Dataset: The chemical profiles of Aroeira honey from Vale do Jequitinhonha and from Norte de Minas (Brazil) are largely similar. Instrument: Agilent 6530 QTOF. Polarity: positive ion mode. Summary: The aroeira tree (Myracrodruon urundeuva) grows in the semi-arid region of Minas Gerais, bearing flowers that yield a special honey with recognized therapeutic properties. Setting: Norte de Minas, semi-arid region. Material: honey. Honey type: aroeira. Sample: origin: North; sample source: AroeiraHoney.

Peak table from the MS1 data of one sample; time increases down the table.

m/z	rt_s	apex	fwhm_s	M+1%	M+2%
353.303	251	9.4e2	22	-	-
124.965	251	9.2e2	5	-	-
244.942	252	1.8e3	28	-	-
238.979	252	1.1e3	5	-	-
254.958	253	1.5e3	8	-	-
113.964	254	2.5e3	14	-	-
233.139	254	1.1e3	10	-	-
154.975	254	9.7e2	23	-	-
138.964	254	3.2e3	52	-	-
116.931	254	1.4e3	20	-	-
142.994	254	1.2e3	7	-	-
219.046	254	1.0e3	15	-	-
233.136	254	1.0e3	18	-	-
130.992	254	9.6e2	6	-	-
134.943	254	9.0e2	14	-	-
106.973	255	1.1e3	12	-	-
156.980	255	3.3e3	9	-	-
275.110	255	1.8e3	10	-	-
445.797	256	1.5e3	56	-	-
122.056	256	9.5e2	13	-	-
441.801	257	1.0e3	18	-	-
309.121	257	1.0e3	7	-	-
166.959	258	2.0e3	74	-	-
137.064	258	1.3e3	12	-	-
109.944	258	1.9e3	3	-	-
125.929	258	1.4e3	5	-	-
273.184	258	1.1e3	8	-	-
142.907	258	9.8e2	6	-	-
245.075	258	9.4e2	5	-	-
180.976	259	9.6e2	8	-	-
269.107	259	1.7e3	5	-	-
102.944	259	1.4e3	7	-	-
109.101	259	1.2e3	6	-	-
216.944	259	9.0e2	4	-	-
124.936	260	1.1e3	3	-	-
382.147	261	1.5e3	21	-	-
216.121	261	1.0e3	12	-	-
246.089	261	9.5e2	6	-	-
167.032	262	1.2e3	5	-	-
141.959	262	1.1e3	9	-	-
234.908	262	1.1e3	19	-	-
124.967	262	1.0e3	9	-	-
265.024	263	1.5e3	9	-	-
219.049	263	9.3e2	4	-	-
152.982	264	1.3e3	21	-	-
102.946	264	1.1e3	12	-	-
112.999	264	1.0e3	15	-	-
127.039	264	2.0e3	50	-	-
146.094	264	9.4e2	6	-	-
121.029	265	3.1e3	63	-	-
134.893	265	2.7e3	38	-	-
109.945	265	2.5e3	13	-	-
279.160	265	1.7e3	20	-	-
109.100	265	9.9e2	4	-	-
122.097	266	1.7e3	14	-	-
108.914	266	1.1e3	5	-	-
441.798	266	1.0e3	8	-	-
255.270	266	9.0e2	4	-	-
193.931	267	1.4e3	17	-	-
180.973	268	9.6e2	8	-	-
134.940	268	9.1e2	4	-	-
113.059	268	9.6e2	5	-	-
126.057	268	9.2e2	7	-	-
244.942	269	1.9e3	22	-	-
175.920	269	1.6e3	19	-	-
218.932	269	1.0e3	26	-	-
157.008	269	9.9e2	5	-	-
152.983	269	1.2e3	8	-	-
109.028	270	9.3e2	28	-	-
152.904	270	2.8e3	116	-	-
122.055	270	1.1e3	13	-	-
223.064	271	1.2e3	25	-	-
145.049	271	1.0e3	4	-	-
441.805	271	9.9e2	8	-	-
241.944	272	2.4e3	183	-	-
339.127	272	1.8e3	29	-	-
112.997	272	9.1e2	6	-	-
140.957	274	2.8e3	39	-	-
141.960	275	1.2e3	10	-	-
219.050	275	9.5e2	7	-	-
419.317	275	9.4e2	19	-	-
345.135	275	1.1e3	5	-	-
168.951	275	9.2e2	4	-	-
229.156	276	2.5e3	11	-	-
193.929	276	1.3e3	6	-	-
124.040	276	1.3e3	6	-	-
309.123	276	9.6e2	19	-	-
180.975	276	9.1e2	8	-	-
127.073	277	1.1e3	14	-	-
230.138	277	1.1e3	5	-	-
137.964	278	1.3e3	29	-	-
152.981	278	1.6e3	10	-	-
115.039	279	1.0e3	11	-	-
236.149	279	1.0e3	7	-	-
188.880	279	9.4e2	14	-	-
137.065	279	2.0e3	6	-	-
125.928	280	1.1e3	10	-	-
174.992	280	1.1e3	34	-	-
441.803	280	1.3e3	39	-	-
102.945	281	1.4e3	9	-	-
105.034	282	1.1e3	17	-	-
338.343	282	1.1e3	8	-	-
133.927	283	1.8e3	14	-	-
141.000	283	1.2e3	7	-	-
234.908	283	1.3e3	14	-	-
218.932	283	1.2e3	8	-	-
124.991	283	9.1e2	15	-	-
265.024	284	1.4e3	9	-	-
250.087	284	1.0e3	7	-	-
126.988	285	1.2e3	8	-	-
179.071	285	1.2e3	5	-	-
298.131	285	9.6e2	6	-	-
109.944	286	1.4e3	4	-	-
309.122	286	1.2e3	32	-	-
112.999	286	1.1e3	12	-	-
303.149	287	1.1e3	6	-	-
279.159	287	1.4e3	10	-	-
233.137	287	9.4e2	16	-	-
244.944	288	1.8e3	6	-	-
315.157	288	1.6e3	16	-	-
248.149	288	1.4e3	13	-	-
255.269	288	9.5e2	13	-	-
230.140	288	2.3e3	10	-	-
149.062	288	1.6e3	12	-	-
179.069	289	1.1e3	3	-	-
295.159	290	1.6e3	20	-	-
157.008	290	1.2e3	14	-	-
160.114	290	9.6e2	3	-	-
216.940	290	9.3e2	4	-	-
122.053	290	9.1e2	3	-	-
234.151	291	2.1e3	6	-	-
100.957	291	2.0e3	18	-	-
298.129	291	1.2e3	21	-	-
219.077	292	1.2e3	9	-	-
106.973	292	1.1e3	4	-	-
151.029	292	9.2e2	11	-	-
125.022	292	9.1e2	6	-	-
328.129	292	1.6e3	14	-	-
144.103	292	1.2e3	7	-	-
137.062	292	1.0e3	2	-	-
344.188	292	9.6e2	4	-	-
237.088	293	2.8e3	9	-	-
193.931	293	1.6e3	20	-	-
128.049	293	1.1e3	8	-	-
150.947	293	9.3e2	10	-	-
111.044	294	1.1e3	11	-	-
346.140	294	9.0e2	8	-	-
140.956	294	2.2e3	49	-	-
230.138	294	2.0e3	10	-	-
280.119	294	1.9e3	21	-	-
152.982	295	2.0e3	3	-	-
149.061	295	1.7e3	4	-	-
236.151	295	9.8e2	7	-	-
132.102	296	2.1e3	19	-	-
308.113	296	2.8e3	22	-	-
179.069	296	1.1e3	5	-	-
129.103	297	1.2e3	5	-	-
329.086	298	2.5e3	11	28	-
143.033	298	9.8e2	4	-	-
366.116	299	2.5e3	22	-	-
226.046	299	1.3e3	6	-	-
128.071	299	1.0e3	22	-	-
204.059	299	1.0e3	9	-	-
261.131	299	9.5e2	5	-	-
220.029	299	1.9e3	6	-	-
174.991	299	1.1e3	8	-	-
113.003	299	1.1e3	7	-	-
154.975	300	9.8e2	10	-	-
107.049	301	2.9e3	8	-	-
118.066	301	2.3e3	8	-	-
110.071	301	2.0e3	14	-	-
248.152	301	1.2e3	5	-	-
204.063	301	1.2e3	4	-	-
365.107	301	1.9e3	20	-	-
103.055	301	1.7e3	7	-	-
316.139	301	1.4e3	18	-	-
198.931	301	1.3e3	5	-	-
137.060	302	3.5e3	8	-	-
109.066	302	1.9e3	8	-	-
300.144	302	1.7e3	28	-	-
156.926	302	9.3e2	5	-	-
110.956	302	9.2e2	6	-	-
120.053	302	2.6e3	8	-	-
100.933	302	1.9e3	46	-	-
143.034	302	1.8e3	14	-	-
122.025	302	1.4e3	8	-	-
393.298	303	2.3e3	26	-	-
109.944	303	1.2e3	3	-	-
170.997	303	1.0e3	6	-	-
126.947	303	9.4e2	9	-	-
282.134	304	1.9e3	32	-	-
303.149	304	1.1e3	9	-	-
441.300	304	1.0e3	8	-	-
126.970	304	1.0e3	9	-	-
279.161	305	1.7e3	17	-	-
325.273	305	9.2e2	5	-	-
141.959	305	1.5e3	4	-	-
271.263	305	9.3e2	10	-	-
121.029	307	2.4e3	12	-	-
248.149	307	1.4e3	13	-	-
114.950	307	9.6e2	12	-	-
105.069	307	9.2e2	5	-	-
141.003	307	2.1e3	53	-	-
278.152	307	9.1e2	17	-	-
236.149	308	1.0e3	8	-	-
152.058	308	9.2e2	8	-	-
216.941	308	9.2e2	11	-	-
275.111	309	1.8e3	13	-	-
217.108	309	1.0e3	25	-	-
313.177	309	9.2e2	3	-	-
441.296	309	1.4e3	10	-	-
180.976	309	1.2e3	6	-	-
125.024	309	1.0e3	11	-	-
258.134	310	2.6e3	19	-	-
230.141	310	2.3e3	13	-	-
265.022	310	9.7e2	5	-	-
102.943	311	1.1e3	45	-	-
295.160	311	1.4e3	12	-	-
353.303	311	1.2e3	29	-	-
219.047	311	1.0e3	9	-	-
112.971	311	9.0e2	4	-	-
198.928	312	9.7e2	4	-	-
124.963	312	1.1e3	16	-	-
303.145	312	9.4e2	3	-	-
244.942	313	2.3e3	44	-	-
310.125	313	9.1e2	11	-	-
207.030	313	1.1e3	6	-	-
120.909	313	9.8e2	6	-	-
229.156	314	3.0e3	53	-	-
126.950	314	1.1e3	7	-	-
488.175	314	1.2e3	7	-	-
142.949	314	1.0e3	29	-	-
263.238	314	9.8e2	6	-	-
506.187	315	3.0e3	9	-	-
122.097	315	2.7e3	4	-	-
109.945	315	1.3e3	4	-	-
303.149	315	1.1e3	7	-	-
273.185	316	1.5e3	44	-	-
107.069	316	1.2e3	8	-	-
105.034	316	1.2e3	3	-	-
151.027	316	1.0e3	4	-	-
150.113	316	1.6e3	76	-	-
296.113	316	9.6e2	7	-	-
114.067	317	1.8e3	5	-	-
122.055	317	1.2e3	16	-	-
107.086	317	1.0e3	8	-	-
313.178	317	9.9e2	11	-	-
158.997	317	9.7e2	9	-	-
236.149	317	9.1e2	7	-	-
150.091	318	1.4e3	5	-	-
111.045	318	1.4e3	19	-	-
441.300	318	1.3e3	12	-	-
234.909	318	9.4e2	4	-	-
158.061	318	1.1e3	8	-	-
109.027	318	9.8e2	5	-	-
127.074	319	1.3e3	32	-	-
132.044	319	9.7e2	7	-	-
241.155	319	2.5e3	25	-	-
527.185	319	1.6e3	7	-	-
203.081	319	1.3e3	6	-	-
175.087	320	1.6e3	6	-	-
179.070	320	1.2e3	18	-	-
300.141	320	9.5e2	7	-	-
102.947	321	1.2e3	5	-	-
130.065	321	1.7e3	10	-	-
193.929	321	1.2e3	5	-	-
198.937	321	9.0e2	4	-	-
255.268	322	1.1e3	17	-	-
125.023	322	1.0e3	14	-	-
149.063	323	1.6e3	7	-	-
167.034	323	1.2e3	18	-	-
136.062	323	1.1e3	5	-	-
129.103	323	9.1e2	27	-	-
114.066	324	1.3e3	14	-	-
126.968	324	1.1e3	16	-	-
204.058	324	9.4e2	10	-	-
126.948	324	1.0e3	10	-	-
179.073	324	9.9e2	3	-	-
312.233	324	9.1e2	10	-	-
250.085	325	1.0e3	12	-	-
251.168	325	9.5e2	8	-	-
135.043	325	1.6e3	3	-	-
188.880	325	1.2e3	20	-	-
148.041	325	1.1e3	8	-	-
294.153	326	1.9e3	5	-	-
128.050	326	1.5e3	6	-	-
198.931	326	1.0e3	3	-	-
237.087	326	2.9e3	7	-	-
241.157	326	2.0e3	5	-	-
456.208	326	1.8e3	19	36	-
193.932	326	1.2e3	8	-	-
157.007	326	9.3e2	10	-	-
129.055	326	9.2e2	14	-	-
118.066	326	9.1e2	8	-	-
144.102	327	1.3e3	33	-	-
309.121	327	1.2e3	8	-	-
265.025	327	1.2e3	27	-	-
392.286	327	9.4e2	9	-	-
478.390	328	1.2e3	5	-	-
154.905	328	9.5e2	6	-	-
243.941	329	9.0e2	8	-	-
152.980	329	1.7e3	50	-	-
353.305	329	1.4e3	9	-	-
138.056	329	1.0e3	3	-	-
104.108	329	1.0e3	7	-	-
145.122	329	9.0e2	3	-	-
122.097	330	3.2e3	5	-	-
393.298	330	2.9e3	18	-	-
109.944	330	1.6e3	3	-	-
245.079	330	1.3e3	3	-	-
180.972	330	1.1e3	6	-	-
344.136	330	1.0e3	7	-	-
121.030	330	3.1e3	18	16	-
297.240	330	2.8e3	17	-	-
313.176	330	1.3e3	6	-	-
261.043	330	9.9e2	8	-	-
579.291	331	1.3e3	4	-	-
161.096	331	1.1e3	4	-	-
217.107	331	1.1e3	5	-	-
203.081	331	1.0e3	5	-	-
139.007	331	9.3e2	12	-	-
120.909	331	9.1e2	10	-	-
315.159	332	2.1e3	8	-	-
135.080	332	1.4e3	5	-	-
170.996	332	1.3e3	13	-	-
353.301	332	1.0e3	8	-	-
134.941	332	9.7e2	8	-	-
235.169	332	9.2e2	6	-	-
193.931	333	1.6e3	64	-	-
279.161	333	1.6e3	36	-	-
271.264	333	1.0e3	4	-	-
255.269	333	1.0e3	14	-	-
325.272	333	1.2e3	11	-	-
124.040	333	1.1e3	8	-	-
179.069	334	1.2e3	9	-	-
159.027	334	9.3e2	6	-	-
412.218	334	2.6e3	8	29	-
221.092	334	1.4e3	4	-	-
365.135	334	1.2e3	5	-	-
104.010	334	1.1e3	13	-	-
291.073	334	9.7e2	4	-	-
234.908	335	9.5e2	15	-	-
371.316	335	9.3e2	25	-	-
250.881	335	9.2e2	6	-	-
329.173	336	2.9e3	19	-	-
441.294	337	1.0e3	6	-	-
162.104	338	3.0e3	5	-	-
162.132	338	1.0e3	5	-	-
365.109	338	1.5e3	7	-	-
133.065	338	1.2e3	12	-	-
309.123	338	1.1e3	15	-	-
206.093	338	9.6e2	5	-	-
167.034	339	1.6e3	19	-	-
175.920	339	1.4e3	6	-	-
126.967	339	1.1e3	9	-	-
271.261	339	1.0e3	10	-	-
135.081	339	9.3e2	6	-	-
118.064	339	1.2e3	5	-	-
161.060	340	2.9e3	16	-	-
102.128	340	2.7e3	41	-	-
341.269	340	9.1e2	21	-	-
252.123	340	2.8e3	25	28	-
275.111	340	2.1e3	6	-	-
179.072	340	1.3e3	10	-	-
270.136	340	9.7e2	8	-	-
174.127	340	9.2e2	13	-	-
216.122	340	9.0e2	12	-	-
134.942	341	9.9e2	9	-	-
136.060	341	9.7e2	16	-	-
229.060	342	1.3e3	4	-	-
106.972	342	9.1e2	10	-	-
128.952	342	2.9e3	127	-	-
382.149	342	1.8e3	20	-	-
320.114	342	1.3e3	2	-	-
179.070	342	1.0e3	6	-	-
241.154	343	1.0e3	6	-	-
216.983	343	9.7e2	3	-	-
137.964	344	1.2e3	6	-	-
130.066	344	1.2e3	8	-	-
231.077	345	1.3e3	5	-	-
207.033	346	1.1e3	36	-	-
458.423	346	1.2e3	7	-	-
109.029	346	9.7e2	9	-	-
243.940	346	9.7e2	11	-	-
320.111	346	9.3e2	5	-	-
142.949	347	1.1e3	6	-	-
135.082	347	9.0e2	14	-	-
479.393	347	1.9e3	5	-	-
366.265	347	1.1e3	6	-	-
445.797	348	1.8e3	35	-	-
265.027	348	1.1e3	4	-	-
241.118	348	1.0e3	3	-	-
270.134	348	9.8e2	15	-	-
365.137	349	9.3e2	4	-	-
209.091	350	9.4e2	2	-	-
325.271	350	9.2e2	14	-	-
441.803	350	1.2e3	39	-	-
365.104	350	1.2e3	6	-	-
198.931	350	9.8e2	15	-	-
176.092	351	1.4e3	18	-	-
